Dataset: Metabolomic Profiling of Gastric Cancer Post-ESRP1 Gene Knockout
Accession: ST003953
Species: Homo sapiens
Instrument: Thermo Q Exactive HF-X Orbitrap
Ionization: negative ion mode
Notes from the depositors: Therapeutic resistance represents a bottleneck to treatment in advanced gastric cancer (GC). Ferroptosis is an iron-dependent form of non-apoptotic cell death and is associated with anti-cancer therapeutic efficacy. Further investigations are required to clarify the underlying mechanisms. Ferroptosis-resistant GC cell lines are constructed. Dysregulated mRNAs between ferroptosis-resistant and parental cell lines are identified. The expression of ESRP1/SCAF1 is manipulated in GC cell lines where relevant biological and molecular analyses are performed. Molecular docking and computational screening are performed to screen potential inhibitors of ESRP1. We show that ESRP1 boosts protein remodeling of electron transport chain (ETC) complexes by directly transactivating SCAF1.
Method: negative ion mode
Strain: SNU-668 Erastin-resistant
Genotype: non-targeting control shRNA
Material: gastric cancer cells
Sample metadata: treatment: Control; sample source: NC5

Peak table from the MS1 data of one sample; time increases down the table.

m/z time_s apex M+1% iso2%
194.082 365 3.8e5 - -
458.650 365 3.2e5 - -
162.848 365 3.2e5 - -
659.113 365 3.1e5 - -
643.139 365 3.0e5 - -
159.878 365 9.2e5 - -
573.180 365 7.7e5 - -
543.196 365 5.7e5 - -
159.844 365 4.5e5 - -
371.189 365 4.0e5 - -
195.799 365 3.8e5 - -
311.223 365 3.5e5 - -
164.874 365 3.5e5 - -
771.573 365 3.0e5 - -
107.993 366 3.4e5 - -
208.845 367 9.7e5 - -
224.819 367 4.8e5 - -
214.879 367 4.0e5 - -
388.155 367 3.8e5 - -
516.272 367 3.0e5 - -
255.233 368 2.3e6 21 -
325.148 368 1.1e6 19 -
473.299 368 5.6e5 - -
716.522 368 3.8e5 - -
880.519 368 2.8e5 - -
176.836 368 1.7e6 - -
175.839 368 6.2e5 - -
332.236 368 4.9e5 - -
437.322 368 4.6e5 - -
177.836 368 3.3e5 - -
879.523 368 2.9e5 - -
197.755 369 1.6e6 - -
277.144 369 1.1e6 - -
197.796 369 9.1e5 - -
173.842 369 6.4e5 - -
239.760 369 6.1e5 - -
380.220 369 5.4e5 - -
94.907 369 3.0e5 - -
820.562 369 2.8e6 67 46
281.248 369 8.7e5 - -
